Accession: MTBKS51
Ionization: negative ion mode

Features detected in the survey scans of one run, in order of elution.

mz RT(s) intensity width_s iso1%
145.937 699 6.5e0 5 -
187.979 699 6.1e0 4 -
200.863 700 8.1e0 5 -
405.272 701 2.0e1 3 -
837.493 701 7.1e0 7 -
207.840 701 5.1e0 4 -
208.836 703 7.4e0 4 -
168.839 703 1.4e1 5 -
199.858 703 1.3e1 5 -
146.944 703 1.1e1 9 -
155.862 703 8.1e0 5 -
101.943 703 7.1e0 7 -
129.867 704 5.1e0 5 -
266.154 704 7.7e0 4 -
129.934 705 3.0e0 4 -
137.011 706 3.9e1 41 -
195.815 706 2.9e1 12 -
162.842 706 2.6e1 8 -
174.836 706 9.7e0 5 -
187.869 706 7.1e0 7 -
181.847 706 5.0e0 5 -
102.952 707 2.1e1 3 -
164.842 707 1.3e1 6 -
125.878 708 2.8e1 6 -
205.843 708 1.1e1 4 -
118.931 708 1.0e1 7 -
134.896 708 2.6e1 9 -
183.016 708 1.0e1 6 -
143.862 708 4.1e0 10 -
127.872 709 2.0e1 10 -
199.804 709 1.4e1 2 -
162.983 709 1.0e1 6 -
136.889 710 9.6e0 3 -
172.836 710 1.8e1 4 -
199.850 710 1.6e1 5 -
174.830 711 1.0e1 5 -
266.156 711 8.1e0 5 -
101.936 711 6.2e0 2 -
179.843 711 7.5e0 5 -
153.876 712 1.2e1 13 -
159.863 713 7.1e0 4 -
134.990 713 8.5e0 7 -
123.901 713 5.1e0 6 -
160.846 714 2.7e1 19 -
485.292 714 1.7e1 7 -
145.940 714 1.2e1 5 -
405.271 714 2.3e1 12 -
197.858 714 1.1e1 5 -
135.904 714 5.9e0 8 -
186.890 715 3.0e0 4 -
125.875 715 2.7e1 25 -
178.865 715 5.7e0 4 -
118.931 716 1.1e1 4 -
180.859 716 7.1e0 4 -
170.838 716 3.2e1 6 -
178.848 716 1.0e1 5 -
102.949 717 1.5e1 3 -
125.932 718 1.8e1 7 -
159.877 718 1.0e1 5 -
173.874 718 9.1e0 2 -
113.927 718 6.1e0 3 -
155.874 718 5.1e0 5 -
100.933 718 3.2e1 35 -
180.898 719 4.9e0 4 -
101.931 719 1.2e1 4 -
178.979 719 8.1e0 5 -
138.890 719 6.1e0 5 -
837.511 719 5.1e0 3 -
311.172 720 1.5e1 5 -
195.816 720 3.1e1 8 -
208.823 720 7.1e0 3 -
206.974 721 1.2e1 10 -
118.991 721 8.5e0 9 -
122.899 721 6.1e0 7 -
272.802 721 4.1e0 5 -
297.164 722 1.1e1 5 -
162.985 723 1.1e1 5 -
713.186 724 4.1e0 3 -
127.876 724 1.7e1 8 -
200.863 724 7.1e0 6 -
168.841 725 2.8e1 5 -
162.840 725 2.5e1 5 -
118.930 725 9.4e0 6 -
208.827 725 8.1e0 6 -
405.266 726 1.7e1 5 -
170.839 727 2.8e1 6 -
101.931 727 5.6e0 5 -
160.913 727 4.1e0 4 -
117.931 728 3.0e1 32 -
161.867 728 1.5e1 6 -
197.814 728 3.0e1 4 -
162.844 729 3.1e1 13 -
174.874 729 6.1e0 5 -
321.181 729 4.1e0 3 -
174.837 730 1.5e1 4 -
112.985 730 6.5e0 4 -
339.210 730 9.1e0 6 -
128.931 730 3.0e0 5 -
199.803 731 9.1e0 6 -
197.809 732 3.3e1 10 -
485.278 732 1.8e1 4 -
102.955 732 1.3e1 4 -
486.300 732 7.0e0 4 -
172.835 733 3.2e1 16 -
112.990 733 8.1e0 6 -
182.859 733 4.1e0 5 -
100.935 733 3.6e1 6 -
160.843 733 2.4e1 11 -
137.012 734 3.5e1 5 -
199.854 734 1.5e1 4 -
114.942 734 1.1e1 5 -
134.897 734 2.8e1 20 -
128.927 734 4.1e0 5 -
118.931 735 6.8e0 5 -
112.984 736 8.6e0 6 -
311.171 736 3.0e1 4 -
127.872 736 2.0e1 13 -
102.952 736 1.7e1 5 -
161.865 736 1.5e1 5 -
178.863 736 4.7e0 6 -
309.189 737 7.1e0 3 -
195.820 738 2.3e1 7 -
163.862 738 1.2e1 6 -
173.878 738 7.1e0 10 -
118.993 738 5.1e0 4 -
168.841 738 2.2e1 8 -
141.870 738 1.2e1 5 -
178.979 738 7.1e0 4 -
485.282 739 2.3e1 4 -
118.935 739 1.4e1 3 -
174.870 739 1.0e1 4 -
144.922 739 8.1e0 5 -
162.840 740 2.9e1 4 -
160.846 740 2.4e1 7 -
162.987 740 1.5e1 12 -
165.864 740 6.1e0 5 -
206.830 740 5.1e0 6 -
159.874 740 1.3e1 13 -
187.850 740 1.1e1 6 -
182.893 740 5.6e0 3 -
122.900 741 6.1e0 4 -
168.989 741 5.1e0 3 -
195.816 741 2.8e1 3 -
405.272 742 2.6e1 6 -
127.876 742 1.7e1 7 -
325.182 742 1.0e1 4 -
206.979 742 1.5e1 6 -
118.905 743 5.1e0 4 -
485.292 743 2.7e1 4 -
160.842 745 2.1e1 5 -
118.933 745 8.1e0 6 -
128.933 745 5.1e0 3 -
170.840 745 3.3e1 13 -
114.939 745 1.3e1 5 -
180.868 745 1.1e1 3 -
137.011 746 3.2e1 66 -
164.840 746 8.1e0 4 -
272.793 746 6.1e0 4 -
141.873 746 1.1e1 4 -
486.288 746 1.0e1 4 -
135.900 746 6.1e0 4 -
125.931 747 2.1e1 7 -
134.991 747 8.1e0 5 -
309.177 748 1.5e1 3 -
208.819 748 6.1e0 5 -
265.162 748 5.9e0 4 -
117.931 748 2.6e1 9 -
207.839 748 9.1e0 5 -
129.871 748 6.1e0 7 -
162.843 749 2.4e1 12 -
485.295 750 3.5e1 7 -
187.979 750 6.1e0 5 -
159.870 750 1.3e1 7 -
162.983 750 1.3e1 9 -
176.863 751 8.4e0 5 -
381.234 751 8.1e0 4 -
206.829 751 5.1e0 2 -
125.878 751 2.0e1 11 -
135.900 751 8.1e0 5 -
170.836 752 2.9e1 6 -
157.859 752 6.1e0 4 -
136.866 752 6.1e0 3 -
118.924 753 1.1e1 2 -
178.979 753 7.1e0 8 -
145.926 754 6.1e0 6 -
103.917 754 4.6e0 4 -
123.900 754 4.1e0 5 -
199.855 755 1.5e1 7 -
339.209 755 8.1e0 5 -
134.988 755 7.1e0 3 -
127.876 755 1.7e1 3 -
178.979 755 7.1e0 8 -
195.814 756 2.3e1 6 -
199.811 756 1.9e1 3 -
170.840 756 2.9e1 6 -
486.292 756 1.6e1 9 -
178.868 757 6.7e0 4 -
112.987 758 1.2e1 12 -
143.862 758 5.1e0 4 -
118.904 758 5.1e0 5 -
